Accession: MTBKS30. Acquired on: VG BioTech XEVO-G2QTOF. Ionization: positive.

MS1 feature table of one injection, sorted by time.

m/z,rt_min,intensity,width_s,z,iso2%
483.207,4.37,2.9e2,1,-,-
133.101,4.37,6.7e2,3,-,-
110.020,4.37,5.0e2,3,-,-
287.056,4.37,4.6e2,3,-,-
581.207,4.38,6.4e2,1,1,-
450.115,4.38,3.3e2,3,-,-
112.018,4.38,3.8e2,1,-,-
128.950,4.39,4.9e2,1,-,-
579.189,4.39,3.3e2,1,-,-
581.221,4.39,4.3e2,1,-,-
163.038,4.40,4.3e2,2,-,-
579.185,4.41,4.0e2,1,1,59
606.250,4.41,6.1e2,1,-,-
317.060,4.41,4.0e2,2,-,-
317.065,4.42,3.4e2,2,-,-
745.336,4.42,5.9e2,2,-,-
930.919,4.42,4.7e2,1,-,-
606.261,4.43,4.7e2,1,-,-
930.664,4.43,3.3e2,2,1,-
744.734,4.43,5.9e2,1,-,-
579.193,4.43,3.3e2,1,-,-
744.943,4.43,6.0e2,1,-,-
744.533,4.43,4.2e2,2,-,-
744.929,4.44,4.1e2,1,-,-
745.137,4.44,5.9e2,2,-,-
835.288,4.45,6.5e2,1,-,-
186.955,4.45,3.9e2,9,-,-
604.245,4.45,3.0e2,0,-,-
649.227,4.45,6.3e2,1,-,-
535.105,4.46,3.4e2,3,-,-
535.111,4.46,3.7e2,1,-,-
449.117,4.46,3.1e2,1,-,-
745.130,4.46,2.9e2,0,-,-
219.123,4.47,3.3e2,1,2,-
610.167,4.47,3.0e2,1,-,-
169.977,4.48,4.1e2,3,-,-
583.221,4.48,4.0e2,1,-,-
604.262,4.48,6.9e2,1,1,40
649.220,4.48,5.6e2,1,-,-
271.059,4.48,8.0e2,3,-,-
435.114,4.48,4.8e2,3,-,-
449.118,4.48,3.8e2,0,-,-
588.258,4.49,3.0e2,0,-,-
631.211,4.50,4.5e2,1,-,-
777.235,4.51,4.0e2,1,-,-
636.244,4.51,3.5e2,3,-,-
631.201,4.51,5.7e2,2,-,-
130.966,4.52,4.3e2,13,-,-
134.104,4.52,3.0e2,1,-,-
192.145,4.52,6.3e2,2,-,-
650.218,4.52,3.5e2,1,-,-
271.055,4.52,3.5e2,1,-,-
777.274,4.53,5.2e2,1,1,13
778.244,4.53,3.6e2,1,-,-
110.019,4.54,6.1e2,1,-,-
371.207,4.54,4.2e2,1,-,-
192.148,4.54,5.0e2,1,-,-
630.218,4.54,2.9e2,1,-,-
154.990,4.54,2.9e2,0,-,-
416.264,4.54,4.1e2,1,-,-
778.257,4.55,5.0e2,1,1,-
409.171,4.55,3.5e2,1,-,-
192.143,4.55,3.3e2,1,-,-
649.206,4.56,5.3e2,1,-,-
186.957,4.56,3.5e2,2,-,-
301.067,4.56,4.5e2,1,-,-
449.118,4.56,4.1e2,2,-,-
159.067,4.57,4.4e2,1,-,-
301.074,4.58,3.0e2,2,-,-
465.131,4.58,3.4e2,2,-,-
159.064,4.58,4.7e2,1,-,-
835.275,4.58,5.2e2,3,-,-
449.108,4.58,4.9e2,3,-,-
169.976,4.58,3.8e2,4,-,-
112.018,4.59,4.2e2,2,-,-
705.235,4.59,6.6e2,2,-,-
835.287,4.59,5.2e2,2,-,-
608.299,4.59,3.7e2,2,-,-
130.966,4.60,4.9e2,7,-,-
449.098,4.60,3.5e2,1,-,-
163.037,4.60,3.7e2,1,-,-
608.289,4.61,3.8e2,1,-,-
128.950,4.61,3.7e2,6,-,-
163.039,4.62,3.7e2,1,-,-
186.954,4.63,3.0e2,0,-,-
625.158,4.63,4.1e2,1,-,-
834.270,4.63,3.4e2,1,-,-
633.217,4.64,5.1e2,1,-,-
463.121,4.64,5.8e2,1,-,-
243.088,4.64,4.8e2,3,-,-
449.109,4.64,5.0e2,2,-,-
634.217,4.64,3.9e2,1,-,-
119.085,4.64,2.9e2,1,-,-
777.255,4.64,6.4e2,3,-,-
649.212,4.64,5.3e2,1,-,-
649.220,4.65,6.5e2,1,-,-
650.226,4.65,6.9e2,2,-,-
777.230,4.66,2.9e2,1,-,-
631.205,4.66,5.0e2,2,-,-
450.104,4.67,3.8e2,3,-,-
169.977,4.67,3.6e2,5,-,-
631.201,4.67,3.9e2,1,-,-
128.951,4.67,3.5e2,4,-,-
130.968,4.71,3.2e2,1,-,-
834.272,4.72,7.6e2,2,1,-
128.949,4.72,4.8e2,1,-,-
834.284,4.73,7.2e2,1,-,-
130.966,4.73,4.5e2,2,-,-
630.219,4.73,4.3e2,1,-,-
154.989,4.73,3.3e2,1,-,-
877.789,4.73,3.2e2,1,-,-
632.221,4.74,6.4e2,2,-,-
878.186,4.74,3.2e2,1,-,-
632.207,4.75,4.3e2,1,1,-
565.222,4.75,3.6e2,1,-,-
163.039,4.75,3.2e2,2,-,-
834.254,4.75,3.1e2,1,-,-
634.234,4.75,8.2e2,2,-,-
650.203,4.75,3.1e2,0,-,-
565.209,4.76,7.8e2,3,-,-
1006.642,4.76,3.9e2,2,-,-
1006.895,4.76,2.9e2,2,-,-
650.198,4.77,5.3e2,1,-,-
169.975,4.77,4.0e2,1,-,-
820.300,4.77,5.9e2,2,-,-
878.178,4.77,4.3e2,1,-,-
820.266,4.78,3.9e2,2,1,-
186.955,4.78,3.2e2,1,-,-
835.294,4.78,4.0e2,1,-,-
821.284,4.78,3.4e2,2,-,-
777.264,4.79,4.0e2,1,-,-
171.993,4.79,3.1e2,1,-,-
433.111,4.79,2.9e2,3,-,-
819.296,4.80,7.2e2,1,-,-
662.250,4.80,3.8e2,1,1,-
763.263,4.80,3.7e2,3,1,-
112.017,4.81,5.0e2,2,-,-
163.041,4.81,3.0e2,1,-,-
449.111,4.81,3.5e2,3,-,-
650.199,4.82,3.8e2,1,1,-
565.218,4.83,2.9e2,2,-,-
837.278,4.83,4.0e2,3,-,-
762.274,4.83,4.7e2,1,-,-
245.116,4.83,3.0e2,3,-,-
761.285,4.83,3.7e2,1,-,-
207.157,4.83,3.6e2,1,-,-
186.959,4.83,3.2e2,2,-,-
186.954,4.84,4.1e2,4,-,-
690.226,4.84,3.7e2,1,-,-
449.103,4.84,3.3e2,1,-,-
820.283,4.84,3.2e2,1,-,-
110.021,4.84,4.3e2,2,-,-
690.241,4.84,3.0e2,1,-,-
836.263,4.84,6.3e2,1,-,-
553.244,4.85,3.1e2,0,-,-
163.038,4.85,3.0e2,1,-,-
818.253,4.86,4.8e2,1,1,-
836.288,4.86,3.3e2,1,-,-
835.290,4.86,6.3e2,1,-,-
650.227,4.87,6.3e2,0,-,-
569.252,4.87,3.3e2,1,-,-
651.217,4.87,3.2e2,2,-,-
836.274,4.87,3.0e2,0,-,-
207.161,4.87,2.9e2,1,-,-
553.250,4.87,8.0e2,3,-,-
163.036,4.87,2.9e2,0,-,-
449.108,4.88,3.8e2,1,-,-
778.281,4.88,5.1e2,2,1,-
571.259,4.88,2.9e2,3,-,-
834.263,4.89,5.5e2,1,-,-
110.019,4.90,4.7e2,9,-,-
650.229,4.90,4.2e2,1,1,-
191.143,4.91,5.9e2,3,-,-
649.206,4.91,4.2e2,1,-,-
163.036,4.91,3.0e2,2,-,-
609.161,4.92,4.0e2,3,-,-
163.040,4.93,3.4e2,4,-,-
581.189,4.93,3.1e2,1,1,-
169.977,4.94,4.0e2,3,-,-
581.205,4.94,4.4e2,1,-,-
128.952,4.94,3.3e2,3,-,-
648.207,4.94,5.9e2,1,-,-
835.275,4.95,6.0e2,1,-,-
128.948,4.95,3.9e2,1,-,-
169.974,4.95,2.9e2,1,-,-
836.279,4.96,2.9e2,2,-,-
835.289,4.96,5.8e2,3,-,-
449.108,4.96,2.9e2,2,-,-
620.261,4.97,3.2e2,1,-,-
834.257,4.98,6.8e2,2,-,-
130.968,4.99,3.0e2,1,-,-
835.281,4.99,3.2e2,1,-,-
112.017,5.00,5.1e2,5,-,-
627.181,5.01,4.6e2,1,-,-
609.171,5.01,4.2e2,1,-,-
628.181,5.01,3.8e2,2,-,-
128.949,5.02,4.4e2,3,-,-
130.966,5.02,4.0e2,3,-,-
627.192,5.02,3.5e2,1,-,-
509.164,5.02,3.4e2,1,-,-
110.022,5.03,4.2e2,1,-,-
545.208,5.03,4.0e2,1,-,-
163.037,5.05,3.0e2,1,-,-
763.142,5.05,2.9e2,1,1,-
163.041,5.05,3.1e2,1,-,-
546.199,5.06,5.1e2,1,-,-
589.135,5.06,3.8e2,3,-,-
529.210,5.06,3.8e2,1,-,-
481.184,5.06,4.9e2,2,-,-
491.158,5.06,4.1e2,1,-,-
666.188,5.06,4.0e2,1,-,-
1151.339,5.07,6.6e2,3,1,-
1169.361,5.07,5.6e2,1,-,-
610.153,5.07,6.3e2,1,-,-
547.198,5.07,5.8e2,1,1,-
761.145,5.07,3.1e2,1,-,-
1170.378,5.07,3.0e2,1,1,-
1250.339,5.07,3.3e2,0,-,-
610.161,5.07,4.9e2,1,-,-
511.188,5.07,4.4e2,4,-,-
1170.354,5.07,5.0e2,2,-,-
1169.333,5.07,4.3e2,2,-,-
765.121,5.08,3.2e2,1,-,-
546.196,5.08,4.1e2,1,-,-
481.176,5.08,3.9e2,1,-,-
648.177,5.08,3.0e2,4,-,-
546.205,5.08,6.5e2,3,-,-
725.370,5.08,5.9e2,2,-,-
666.180,5.08,4.2e2,1,-,-
761.136,5.08,3.2e2,1,-,-
191.143,5.09,4.7e2,2,-,-
1152.345,5.09,5.9e2,0,-,-
1169.340,5.09,4.7e2,1,-,-
725.389,5.09,5.5e2,1,-,-
763.134,5.09,4.9e2,4,1,-
491.164,5.10,7.2e2,2,1,-
610.145,5.10,3.4e2,2,-,-
634.215,5.11,7.8e2,3,-,-
765.130,5.11,3.4e2,1,-,-
529.189,5.11,3.8e2,1,-,-
634.226,5.11,7.0e2,2,-,-
634.194,5.11,3.1e2,1,-,-
627.164,5.11,5.4e2,1,-,-
1249.337,5.11,3.6e2,1,-,-
169.977,5.11,4.6e2,0,-,-
110.019,5.11,3.4e2,2,-,-
510.167,5.12,4.1e2,1,-,-
545.194,5.12,5.6e2,1,-,-
112.017,5.12,3.1e2,3,-,-
614.192,5.12,5.2e2,1,-,-
642.192,5.12,3.0e2,0,-,-
634.205,5.13,3.7e2,1,-,-
482.190,5.13,3.3e2,0,-,-
511.197,5.13,3.1e2,1,-,-
609.159,5.13,7.9e2,1,-,-
481.174,5.13,5.8e2,1,-,-
614.207,5.13,5.2e2,1,1,-
511.201,5.14,4.7e2,0,-,-
254.153,5.14,4.4e2,2,1,-
609.147,5.14,7.9e2,1,-,-
663.112,5.14,7.2e2,1,-,-
463.174,5.15,5.9e2,0,-,-
590.142,5.15,7.0e2,1,-,-
565.187,5.15,4.2e2,1,-,-
633.232,5.15,4.2e2,1,-,-
565.215,5.15,3.8e2,1,-,-
663.132,5.15,3.7e2,1,-,-
614.203,5.15,3.3e2,1,-,-
649.161,5.16,7.1e2,2,-,-
642.169,5.16,5.9e2,2,1,-
493.178,5.16,3.9e2,2,-,-
362.100,5.16,3.5e2,1,-,-
1017.326,5.16,7.7e2,1,-,-
314.137,5.16,4.2e2,1,-,-
643.194,5.16,4.1e2,1,-,-
820.276,5.16,3.4e2,2,1,-
763.122,5.16,3.2e2,1,-,-
565.184,5.16,5.3e2,1,-,-
598.237,5.17,4.4e2,1,-,-
613.191,5.17,3.6e2,1,-,-
225.147,5.17,3.1e2,1,-,-
512.187,5.17,3.0e2,1,-,-
1115.323,5.17,6.4e2,2,-,-
581.208,5.17,4.9e2,1,-,-
463.176,5.17,4.8e2,2,1,-
566.200,5.17,3.2e2,1,-,-
663.113,5.17,7.9e2,1,-,-
613.212,5.17,3.0e2,1,-,-
314.141,5.17,4.3e2,2,-,-
362.093,5.17,4.1e2,2,-,-
463.166,5.17,4.9e2,1,-,-
581.187,5.17,3.1e2,2,1,-
633.218,5.18,4.4e2,2,-,-
591.139,5.18,3.6e2,1,-,-
609.131,5.18,3.5e2,1,1,-
626.247,5.18,4.7e2,1,-,-
1115.275,5.18,3.2e2,1,-,-
1115.350,5.18,3.4e2,2,-,-
493.183,5.18,3.6e2,2,-,-
609.176,5.18,3.4e2,1,-,-
643.182,5.18,3.4e2,1,-,-
590.140,5.18,7.2e2,1,-,-
1116.340,5.18,4.6e2,2,-,-
537.214,5.18,4.5e2,2,1,-
663.103,5.18,3.5e2,0,-,-
581.205,5.19,5.8e2,1,-,-
663.112,5.19,5.4e2,3,-,-
609.168,5.19,3.3e2,1,-,-
1115.294,5.19,3.4e2,1,-,-
633.231,5.19,2.9e2,1,-,-
632.220,5.19,7.8e2,2,-,-
439.281,5.19,4.1e2,2,-,-
642.181,5.20,6.6e2,3,-,-
663.123,5.20,5.5e2,3,-,-
819.274,5.20,3.2e2,2,-,-
650.190,5.20,3.0e2,1,-,-
589.147,5.23,3.0e2,1,-,-
491.185,5.23,5.7e2,1,-,-
643.170,5.23,3.3e2,2,-,-
112.017,5.23,4.3e2,4,-,-
1018.372,5.23,3.3e2,0,-,-
612.190,5.24,4.3e2,2,-,-
169.978,5.24,3.3e2,3,-,-
451.205,5.24,3.9e2,0,-,-
492.173,5.24,3.3e2,2,-,-
1017.343,5.24,6.4e2,2,1,-
110.020,5.25,4.3e2,1,-,-
128.949,5.26,3.6e2,1,-,-
611.161,5.26,5.0e2,1,-,-
663.128,5.26,3.1e2,3,-,-
598.206,5.26,3.0e2,1,-,-
1017.362,5.26,7.0e2,3,-,-
1018.348,5.27,4.2e2,1,-,-
610.146,5.27,3.6e2,1,-,-
491.173,5.28,7.3e2,2,-,-
158.964,5.28,5.9e2,1,-,-
598.203,5.28,3.9e2,1,-,-
529.199,5.28,3.8e2,1,-,-
611.143,5.28,3.6e2,1,-,-
1139.390,5.28,2.9e2,1,-,-
495.192,5.29,3.5e2,2,-,-
158.961,5.29,5.9e2,4,-,-
642.183,5.29,3.9e2,1,-,-
597.195,5.29,7.7e2,3,-,-
747.134,5.29,4.7e2,1,-,-
1119.352,5.29,4.4e2,1,-,-
573.147,5.30,4.5e2,1,-,-
819.288,5.30,5.4e2,3,-,-
745.137,5.30,2.9e2,1,-,-
513.207,5.30,4.9e2,1,-,-
475.170,5.30,3.1e2,1,-,-
594.176,5.31,3.8e2,1,-,-
466.187,5.31,6.9e2,1,-,-
1139.342,5.31,5.4e2,3,1,-
1119.330,5.31,4.1e2,3,-,-
573.134,5.31,3.7e2,1,-,-
1119.367,5.31,5.5e2,2,-,-
818.309,5.31,3.6e2,1,-,-
747.151,5.31,3.3e2,1,-,-
749.112,5.31,3.0e2,2,-,-
607.147,5.32,4.8e2,1,-,-
466.198,5.32,4.7e2,3,-,-
761.281,5.32,3.8e2,1,-,-
1217.348,5.32,3.7e2,1,1,-
449.195,5.32,3.3e2,1,-,-
453.263,5.32,2.9e2,1,-,-
529.198,5.32,5.4e2,1,-,-
495.203,5.32,3.7e2,1,-,-
1139.383,5.32,6.6e2,1,-,-
611.184,5.32,5.7e2,1,-,-
573.144,5.33,5.0e2,1,-,-
594.147,5.33,7.0e2,2,-,-
747.138,5.33,4.1e2,1,-,-
484.188,5.33,4.1e2,1,-,-
510.179,5.33,3.3e2,1,-,-
513.200,5.33,4.4e2,2,-,-
494.201,5.34,6.8e2,2,-,-
553.229,5.34,3.9e2,1,-,-
611.161,5.34,8.1e2,2,-,-
747.142,5.34,3.9e2,1,1,-
583.217,5.34,4.6e2,1,-,-
475.171,5.34,3.0e2,1,-,-
611.174,5.35,6.9e2,1,-,-
565.210,5.35,3.5e2,1,-,-
466.190,5.35,5.6e2,2,-,-
155.105,5.35,3.6e2,0,-,-
510.186,5.35,4.1e2,1,-,-
737.341,5.35,4.0e2,1,-,-
465.173,5.35,5.9e2,0,-,-
594.156,5.35,4.1e2,2,-,-
593.171,5.36,7.7e2,1,-,-
1138.329,5.36,3.1e2,1,-,-
554.254,5.36,5.1e2,2,-,-
565.198,5.36,3.4e2,2,-,-
484.202,5.36,7.1e2,2,-,-
453.259,5.36,3.8e2,0,-,-
509.182,5.36,6.1e2,1,-,-
1138.399,5.36,3.0e2,1,-,-
1137.359,5.37,6.8e2,0,-,-
363.103,5.37,3.1e2,1,-,-
